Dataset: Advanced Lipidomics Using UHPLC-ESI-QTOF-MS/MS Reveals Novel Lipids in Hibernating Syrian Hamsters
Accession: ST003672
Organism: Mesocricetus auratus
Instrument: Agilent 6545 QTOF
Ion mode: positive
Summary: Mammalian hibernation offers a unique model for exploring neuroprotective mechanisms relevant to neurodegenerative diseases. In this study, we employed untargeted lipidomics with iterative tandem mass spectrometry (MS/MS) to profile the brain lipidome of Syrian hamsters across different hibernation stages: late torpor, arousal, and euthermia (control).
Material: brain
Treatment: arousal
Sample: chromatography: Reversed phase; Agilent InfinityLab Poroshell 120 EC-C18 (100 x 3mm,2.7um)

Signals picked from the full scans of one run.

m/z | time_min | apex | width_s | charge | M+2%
607.612 | 12.27 | 9.9e2 | 25 | - | -
754.656 | 12.27 | 6.7e2 | 10 | - | -
590.535 | 12.29 | 1.6e3 | 24 | - | -
739.635 | 12.29 | 9.8e2 | 4 | - | -
870.693 | 12.31 | 3.7e3 | 5 | 1 | -
818.663 | 12.31 | 1.8e3 | 6 | 1 | -
724.657 | 12.31 | 1.5e3 | 6 | - | -
165.965 | 12.31 | 1.3e3 | 68 | - | -
866.661 | 12.31 | 1.0e3 | 5 | - | -
729.615 | 12.31 | 8.8e2 | 8 | - | -
226.991 | 12.31 | 7.9e2 | 10 | - | -
1573.460 | 12.32 | 3.1e3 | 4 | - | -
682.681 | 12.32 | 2.6e3 | 4 | 1 | -
550.511 | 12.32 | 1.5e3 | 25 | - | -
625.610 | 12.32 | 1.2e3 | 23 | - | -
826.713 | 12.32 | 1.1e3 | 22 | - | -
902.732 | 12.32 | 9.8e2 | 5 | - | -
943.718 | 12.32 | 6.9e2 | 6 | - | -
666.639 | 12.32 | 6.8e2 | 14 | - | -
895.769 | 12.32 | 6.2e2 | 15 | - | -
163.968 | 12.34 | 2.6e3 | 95 | - | -
752.719 | 12.34 | 1.4e3 | 7 | - | -
684.629 | 12.34 | 1.4e3 | 5 | - | -
674.612 | 12.34 | 1.2e3 | 4 | - | -
569.434 | 12.34 | 8.5e2 | 9 | - | -
835.716 | 12.34 | 8.1e2 | 6 | - | -
319.284 | 12.34 | 7.6e2 | 130 | - | -
726.707 | 12.36 | 1.9e3 | 5 | - | -
809.697 | 12.36 | 1.8e3 | 24 | - | -
636.635 | 12.36 | 1.3e3 | 7 | - | -
690.634 | 12.36 | 1.0e3 | 4 | - | -
613.585 | 12.36 | 1.0e3 | 8 | - | -
827.672 | 12.36 | 9.9e2 | 9 | - | -
724.686 | 12.36 | 8.3e2 | 6 | - | -
892.831 | 12.36 | 8.2e2 | 9 | - | -
749.639 | 12.36 | 7.5e2 | 7 | - | -
409.372 | 12.36 | 7.4e2 | 9 | - | -
740.645 | 12.36 | 7.4e2 | 4 | - | -
389.259 | 12.36 | 7.2e2 | 7 | - | -
242.973 | 12.36 | 7.0e2 | 16 | - | -
